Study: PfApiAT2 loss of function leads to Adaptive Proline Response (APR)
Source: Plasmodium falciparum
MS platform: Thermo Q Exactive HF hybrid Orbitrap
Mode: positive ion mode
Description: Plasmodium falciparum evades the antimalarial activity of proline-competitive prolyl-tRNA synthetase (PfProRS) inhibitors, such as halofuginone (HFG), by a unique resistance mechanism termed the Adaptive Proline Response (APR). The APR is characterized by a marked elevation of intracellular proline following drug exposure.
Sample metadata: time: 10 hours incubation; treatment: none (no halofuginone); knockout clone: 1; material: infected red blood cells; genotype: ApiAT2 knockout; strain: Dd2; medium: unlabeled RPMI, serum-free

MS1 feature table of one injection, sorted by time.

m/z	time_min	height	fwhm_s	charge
717.301	8.07	2.7e5	2	-
76.039	8.07	1.3e6	2	-
207.097	8.07	5.4e5	3	-
84.081	8.08	1.1e6	1	-
263.092	8.08	7.2e5	6	-
99.091	8.08	6.2e5	1	-
759.265	8.08	1.8e6	5	-
775.239	8.08	1.3e6	5	-
468.344	8.08	4.8e5	5	-
312.195	8.08	2.7e5	5	-
761.263	8.09	2.6e5	5	-
469.196	8.09	1.5e6	3	1
277.049	8.09	6.8e5	2	-
214.100	8.09	3.1e5	3	-
537.142	8.10	2.8e6	2	1
483.212	8.10	1.2e6	2	1
277.077	8.10	7.7e5	1	-
553.116	8.10	7.4e5	2	-
116.034	8.10	7.1e5	5	-
797.220	8.10	5.0e5	2	-
781.247	8.10	4.4e5	2	-
385.174	8.10	3.3e5	1	-
214.079	8.10	3.0e5	2	-
134.117	8.10	1.4e6	3	-
272.160	8.10	4.8e5	3	-
106.086	8.10	4.2e5	4	-
215.088	8.10	2.7e5	8	-
155.042	8.11	1.8e6	4	-
559.123	8.11	1.3e6	2	1
87.055	8.11	9.1e5	5	-
146.081	8.11	2.8e5	4	-
381.116	8.11	2.6e5	2	-
543.150	8.11	8.8e5	2	1
124.087	8.11	7.1e5	3	-
575.097	8.11	6.4e5	2	-
232.129	8.11	4.8e5	3	-
434.130	8.12	6.0e5	1	-
450.104	8.12	4.1e5	2	-
168.042	8.12	7.8e5	2	-
177.024	8.12	6.5e5	3	-
192.998	8.12	6.4e5	3	-
152.068	8.13	2.7e6	2	1
190.024	8.13	1.7e6	2	-
171.016	8.13	7.8e5	3	-
343.160	8.13	7.3e5	4	-
131.083	8.13	4.9e5	3	-
325.110	8.13	2.7e5	2	-
205.998	8.13	4.1e5	2	-
208.972	8.13	2.7e5	2	-
275.061	8.14	8.5e5	3	1
356.363	8.14	4.7e5	4	-
269.053	8.14	1.4e6	4	1
291.035	8.14	7.4e5	3	-
232.154	8.15	9.6e5	4	1
75.100	8.15	4.0e5	9	-
70.065	8.15	2.1e6	1	-
246.144	8.15	4.9e5	3	-
232.094	8.15	2.8e5	3	-
302.134	8.16	1.5e6	4	1
186.230	8.16	2.8e5	2	-
284.100	8.16	7.5e5	3	1
88.039	8.16	3.7e5	10	-
268.126	8.16	3.4e5	4	-
90.977	8.16	2.8e5	8	-
315.227	8.16	2.8e5	4	-
483.211	8.17	8.4e5	3	1
230.113	8.17	8.0e5	3	-
335.111	8.17	3.5e5	3	-
116.066	8.17	3.6e5	2	-
321.024	8.17	2.7e5	4	-
246.110	8.18	5.7e5	3	-
214.100	8.18	3.3e5	7	-
214.081	8.18	2.8e5	4	-
84.044	8.18	1.4e6	3	1
123.081	8.18	4.1e5	15	-
151.048	8.19	2.1e6	4	1
148.079	8.19	2.1e6	4	1
316.150	8.19	2.0e6	3	1
268.069	8.19	2.0e6	4	1
289.076	8.19	9.8e5	5	-
167.021	8.19	9.4e5	5	1
305.050	8.19	8.6e5	4	-
101.071	8.19	8.2e5	4	-
252.095	8.19	5.3e5	4	-
200.128	8.19	4.4e5	4	-
297.155	8.19	3.1e5	4	-
243.037	8.19	2.9e5	5	-
186.213	8.19	3.1e5	6	-
148.073	8.19	3.0e5	4	-
290.134	8.19	2.7e5	4	-
152.032	8.20	1.8e6	4	1
227.064	8.20	5.9e5	6	-
354.169	8.20	4.8e5	8	-
205.082	8.20	2.9e6	4	1
191.040	8.20	2.1e6	6	1
207.014	8.20	1.4e6	6	-
134.045	8.20	1.2e6	20	-
187.071	8.20	5.2e5	5	-
168.005	8.20	2.8e5	5	-
71.068	8.21	1.4e6	2	-
